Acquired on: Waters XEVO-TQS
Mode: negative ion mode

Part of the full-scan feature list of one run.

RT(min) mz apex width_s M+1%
0.24 190.803 3.8e7 6 -
0.24 190.675 3.5e7 8 -
0.24 191.315 3.1e7 8 -
0.24 191.379 2.4e7 10 -
0.27 78.990 3.8e7 12 -
0.27 191.059 3.7e7 6 -
0.27 78.798 3.7e7 6 -
0.27 191.187 3.6e7 6 -
0.27 78.926 3.3e7 8 -
0.27 190.739 3.3e7 8 -
0.27 191.251 3.3e7 8 -
0.27 78.862 3.3e7 8 -
0.27 190.611 3.2e7 8 -
0.27 78.670 3.1e7 6 -
0.27 133.233 3.1e7 6 -
0.27 79.119 3.0e7 12 -
0.27 79.055 2.7e7 12 -
0.27 190.547 2.6e7 8 -
0.27 78.606 2.6e7 8 -
0.27 133.297 2.3e7 6 -
0.27 96.858 1.6e7 16 -
0.27 96.602 1.5e7 16 -
0.27 97.178 1.5e7 18 -
0.27 191.443 1.5e7 10 -
0.27 96.794 1.5e7 18 -
0.27 96.986 1.5e7 16 -
0.27 96.666 1.4e7 12 -
0.27 96.730 1.4e7 18 -
0.27 97.114 1.3e7 18 -
0.27 194.773 7.3e6 18 -
0.27 194.901 5.6e6 16 -
0.27 255.157 5.5e6 14 -
0.27 425.473 4.9e6 14 -
0.27 254.773 4.5e6 18 -
0.27 134.258 4.4e6 8 -
0.31 134.898 3.1e7 12 -
0.31 134.770 3.1e7 6 -
0.31 134.962 2.7e7 10 -
0.31 135.090 2.5e7 6 -
0.31 135.154 2.4e7 12 -
